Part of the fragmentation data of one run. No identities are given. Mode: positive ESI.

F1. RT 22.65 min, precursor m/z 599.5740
348.3230[5]
374.3915[3]
460.4567[59]
461.4880[16]
487.5045[100]
523.2805[4]
525.2502[4]
526.4671[3]
539.4307[4]
541.3873[5]
564.3672[4]
581.5186[16]
582.3819[27]

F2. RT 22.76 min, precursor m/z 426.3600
247.1891[15]
255.1421[14]
269.2677[18]
283.1440[22]
297.2591[21]
311.2170[19]
366.2599[11]
367.3125[100]
368.3094[8]
370.1429[18]
380.3127[8]
381.3363[15]
408.2936[38]
409.3106[54]

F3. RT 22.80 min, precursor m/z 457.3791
201.2068[10]
325.1637[6]
337.2241[8]
339.2841[7]
365.0963[5]
397.3273[13]
398.2756[13]
399.2911[14]
401.2276[18]
411.3549[6]
421.3539[10]
425.1377[5]
439.3436[100]
440.3697[20]

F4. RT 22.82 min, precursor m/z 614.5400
140.0710[4]
415.2654[3]
460.4410[13]
475.4182[25]
476.4358[14]
501.4844[8]
502.4600[100]
503.4307[40]
597.4706[3]

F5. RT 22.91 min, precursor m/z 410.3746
254.2020[5]
309.2187[7]
332.3129[5]
333.2923[4]
348.4237[5]
352.3757[100]
353.3459[5]
365.3693[4]
369.1571[20]
374.3167[37]
391.3634[6]
392.3633[71]
393.3673[39]
410.3804[48]

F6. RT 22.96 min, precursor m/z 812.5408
184.0330[5]
208.0004[71]
454.3188[6]
605.6064[89]
627.5845[51]
645.6460[8]
714.6498[48]
725.5685[100]
727.5841[3]
794.5078[5]
795.5764[9]

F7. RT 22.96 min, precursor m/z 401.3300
190.1674[5]
245.2260[8]
246.2311[12]
247.2341[10]
277.1824[9]
295.1959[9]
327.2579[10]
342.2645[5]
345.1245[6]
345.2537[13]
353.2124[18]
383.3221[100]
384.2899[22]
389.6786[4]

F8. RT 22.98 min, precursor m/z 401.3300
245.2316[5]
246.2245[12]
247.1987[6]
326.3398[3]
365.3287[3]
381.3723[5]
382.3488[58]
383.3436[100]

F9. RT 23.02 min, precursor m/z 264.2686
132.1150[100]
133.0733[80]
134.1537[6]
147.0588[9]
161.1509[10]
162.1660[12]
194.2431[15]
204.1474[10]
208.0028[18]
218.0838[7]
222.1967[7]
243.1001[11]
246.2282[68]
247.1796[33]

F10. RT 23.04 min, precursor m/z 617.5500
365.3817[3]
462.5095[5]
476.5789[5]
477.4372[18]
478.5104[33]
503.3880[15]
504.4756[71]
505.4643[100]
581.4373[6]
599.4864[7]
600.5936[4]

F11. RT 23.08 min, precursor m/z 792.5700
605.6405[12]
606.6500[15]
607.6523[100]
749.4053[3]
774.6022[6]
775.7477[6]

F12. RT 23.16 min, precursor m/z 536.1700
149.0450[51]
167.0555[18]
221.0844[9]
223.0637[10]
225.0432[5]
239.0948[6]
281.0514[47]
281.2472[5]
299.0620[100]
341.0181[6]
344.9765[24]
359.0287[16]
415.0369[35]
417.8580[5]

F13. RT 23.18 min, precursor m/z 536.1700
281.0389[22]
503.1058[35]
518.5413[12]
519.1902[100]

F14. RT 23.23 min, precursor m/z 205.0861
120.9458[8]
132.9541[12]
135.0957[50]
147.1415[9]
149.1187[100]
159.2014[17]
163.1861[18]
164.1186[25]
167.1019[8]
169.0379[9]
177.1492[22]
187.1862[44]
188.2227[9]
200.2252[7]

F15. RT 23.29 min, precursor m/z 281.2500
109.1456[7]
137.1168[8]
151.1749[12]
165.1590[11]
179.1561[9]
197.1491[9]
207.2296[10]
211.1768[9]
235.2095[42]
245.2046[30]
246.1767[8]
252.3027[20]
263.1783[100]
264.2345[68]

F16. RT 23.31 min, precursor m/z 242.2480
110.0923[7]
123.1542[8]
144.0632[7]
156.1121[8]
165.0921[8]
168.1588[10]
170.0660[7]
182.1273[18]
200.1723[15]
206.2453[19]
209.1743[8]
224.1804[100]
225.1628[51]
225.9395[12]

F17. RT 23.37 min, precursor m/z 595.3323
477.2386[8]
479.3861[10]
483.3459[9]
493.4369[8]
519.3506[22]
535.3727[25]
537.4349[24]
554.3775[8]
559.4794[12]
563.4697[11]
577.3230[100]
578.4223[32]
579.8829[9]
586.6357[11]

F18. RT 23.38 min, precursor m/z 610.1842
149.0451[16]
167.0556[7]
221.0846[25]
239.0952[18]
281.0517[11]
285.0100[27]
299.0621[25]
344.9770[5]
355.0705[100]
400.9855[10]
415.0372[11]
418.9959[10]

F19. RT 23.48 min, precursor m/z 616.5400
140.1209[3]
460.4654[3]
461.4757[7]
462.4645[3]
475.4688[5]
476.4928[25]
477.4800[13]
502.5040[25]
503.4844[100]
504.4428[47]

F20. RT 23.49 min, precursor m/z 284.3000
95.1244[12]
109.0370[5]
111.1449[5]
123.1401[6]
137.1135[5]
224.1233[17]
242.2317[6]
249.2614[9]
253.2388[17]
254.2363[46]
256.2527[35]
265.2517[18]
266.3235[100]
267.3080[26]

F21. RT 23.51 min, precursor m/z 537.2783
193.0930[15]
194.0909[10]
295.1451[22]
296.1620[30]
297.1831[10]
298.2059[10]
314.1665[11]
322.2737[13]
399.2890[32]
400.2486[100]
418.2751[13]
505.1833[32]
520.5119[29]
521.2219[86]

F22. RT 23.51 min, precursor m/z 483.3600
104.1073[100]
105.1105[22]
125.0001[4]
167.9800[5]
184.0737[22]
185.0771[4]
422.2134[3]
483.3627[47]

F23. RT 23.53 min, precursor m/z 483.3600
104.1304[100]
105.0951[14]
351.3252[5]
409.4612[6]
421.4016[7]
422.3679[9]
423.3293[15]
424.4017[6]
425.3379[8]
451.3990[5]
464.5190[6]
465.4461[36]
466.4335[32]
483.3591[55]

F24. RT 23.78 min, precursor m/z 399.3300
101.0962[2]
109.1014[1]
111.0442[1]
129.0548[1]
135.1170[1]
143.0104[2]
173.0963[2]
199.0732[18]
245.2265[8]
263.2374[2]
299.1625[7]
325.2529[2]
381.3158[25]
399.3273[100]

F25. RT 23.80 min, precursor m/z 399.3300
199.0807[13]
245.2116[14]
255.1343[14]
263.2962[4]
273.2360[4]
299.1613[100]
325.2223[4]
339.1799[4]
343.3432[3]
353.4321[4]
363.3750[4]
381.3519[98]
382.3222[4]

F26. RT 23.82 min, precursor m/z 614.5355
140.0753[3]
460.4617[10]
475.4261[24]
476.4640[3]
501.4987[8]
502.4519[100]
503.4537[12]
599.5297[3]

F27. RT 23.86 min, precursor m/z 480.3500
104.0543[29]
180.9488[14]
184.1302[9]
240.0789[36]
255.1203[9]
339.2556[65]
420.2910[7]
421.3055[8]
422.2984[5]
444.4629[5]
461.5546[14]
462.3277[100]
463.3134[38]
471.7889[5]

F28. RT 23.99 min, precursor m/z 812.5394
184.1545[4]
207.9473[78]
208.8622[4]
454.2380[7]
548.4795[3]
605.6510[91]
627.6300[48]
645.7045[6]
714.6490[39]
725.5874[100]
794.6616[6]
795.6876[5]
812.5410[13]

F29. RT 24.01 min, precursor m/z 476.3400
364.3050[11]
403.2155[39]
420.2611[7]
433.3609[4]
441.4708[3]
458.5613[16]
459.3335[100]

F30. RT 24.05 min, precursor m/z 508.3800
104.0614[28]
255.2651[5]
367.3246[100]
368.0021[8]
406.2428[5]
421.3001[21]
447.3274[8]
448.4080[8]
450.4082[3]
490.4342[39]
491.4935[25]

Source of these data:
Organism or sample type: Homo sapiens
Mass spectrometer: LTQ Orbitrap Velos
Study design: Lipidomics of primary human airway epithelial cells infected with recombinant icMERS-CoV or mock-treated, sampled over a 0 to 48 h time course. The design compares infected with time-matched mock cells to define the host lipid response.
This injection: extract: MPLEx chloroform/methanol, lipid phase; material: primary human airway epithelial cells; method: lipidomics, positive mode, LC-MS/MS, LTQ Orbitrap Velos; treatment: mock infection; time: 0 h
Title: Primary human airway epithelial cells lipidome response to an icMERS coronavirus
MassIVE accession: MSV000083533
